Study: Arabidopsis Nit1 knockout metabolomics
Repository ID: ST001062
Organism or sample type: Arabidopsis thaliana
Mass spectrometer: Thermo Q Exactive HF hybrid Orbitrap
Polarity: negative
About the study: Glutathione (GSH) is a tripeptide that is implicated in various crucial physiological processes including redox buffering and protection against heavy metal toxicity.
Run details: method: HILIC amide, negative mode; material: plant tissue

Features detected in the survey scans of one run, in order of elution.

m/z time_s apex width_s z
137.8971 74 4.3e5 4 -
169.0400 74 4.3e5 3 -
189.8574 74 3.8e5 3 -
77.7919 74 3.5e5 2 -
259.0462 74 3.4e5 2 -
164.8353 74 3.1e5 2 -
226.8011 74 3.0e5 2 -
263.0160 74 3.0e5 2 -
183.8477 74 2.8e5 2 -
98.9380 74 2.7e5 17 -
509.1570 74 2.7e5 3 -
183.0117 74 2.6e5 4 -
379.1563 74 2.5e5 2 -
179.8398 74 2.4e5 5 -
116.9198 74 2.3e5 9 -
540.1516 74 2.3e5 1 -
219.8453 74 2.2e5 2 -
623.3457 74 2.1e5 2 -
315.0296 75 3.6e5 2 -
155.8648 75 3.1e5 7 -
91.0025 75 2.0e6 4 1
197.8074 75 1.6e6 3 -
473.0817 75 1.4e6 1 -
195.8104 75 1.4e6 2 -
199.8045 75 7.9e5 2 -
240.9965 75 4.1e5 2 -
173.0714 75 3.0e5 2 -
215.0194 76 2.1e6 2 1
510.1410 76 1.1e6 3 1
261.0254 76 9.8e5 2 -
134.8936 76 7.1e5 3 -
187.0242 76 5.3e5 2 -
136.8906 76 2.2e5 3 -
96.0079 76 2.2e5 2 -
129.0182 76 2.7e6 1 1
185.0350 76 1.3e6 2 -
508.9954 76 1.1e6 2 1
126.9040 76 1.1e6 2 -
679.2442 76 7.4e5 2 1
115.0389 76 5.8e5 2 -
127.0390 76 5.2e5 3 -
208.9214 76 4.7e5 2 -
546.1182 76 4.1e5 4 1
819.5282 76 4.0e5 2 1
541.9251 76 3.3e5 5 -
543.9225 76 3.1e5 3 -
573.1375 76 2.1e5 4 -
763.1744 77 3.2e6 2 1
242.1762 77 2.7e6 2 1
101.0232 77 2.6e6 3 -
337.0933 77 1.9e6 2 1
556.1466 77 1.7e6 3 1
133.9907 77 1.4e6 1 -
281.0667 77 8.3e5 2 -
95.2704 77 7.5e5 2 -
240.0004 77 5.4e5 2 -
198.0402 77 5.4e5 2 -
132.8668 77 4.9e5 6 -
95.2724 77 3.8e5 2 -
277.0719 77 3.4e5 2 -
300.9219 77 2.7e5 2 -
319.0827 77 2.5e5 2 -
293.1035 77 2.3e5 2 -
208.9855 77 2.8e6 2 1
173.0084 77 2.0e6 2 1
236.0047 77 1.9e6 2 1
91.0025 77 1.9e6 6 1
99.0076 77 1.5e6 2 -
111.0076 77 1.0e6 2 -
85.0283 77 6.9e5 2 -
71.0125 77 5.0e5 2 -
347.0260 77 4.4e5 2 -
157.0132 77 3.7e5 2 -
275.0412 77 2.4e5 2 -
193.0502 77 2.2e5 2 -
229.0353 78 1.7e6 2 -
334.0936 78 1.7e6 2 -
115.9196 78 1.2e6 4 -
380.0992 78 9.5e5 2 1
163.0392 78 8.0e5 4 1
157.0495 78 3.9e5 2 -
265.0124 78 3.4e5 1 -
190.0504 78 2.7e5 3 -
169.0135 78 2.5e5 2 -
174.0162 78 1.0e6 2 -
359.0890 78 9.6e5 2 1
113.0233 78 3.1e5 3 -
196.9756 78 2.8e5 2 -
131.0339 78 2.3e5 3 -
325.0788 79 2.0e6 2 1
112.9844 79 2.0e6 4 -
157.0498 79 1.9e6 1 -
197.8075 79 1.6e6 2 -
395.0655 79 1.5e6 2 1
195.8104 79 1.3e6 2 -
115.0025 79 9.1e5 2 -
236.0961 79 7.9e5 2 -
199.8045 79 7.6e5 2 -
586.1577 79 7.1e5 2 -
422.0847 79 7.0e5 2 1
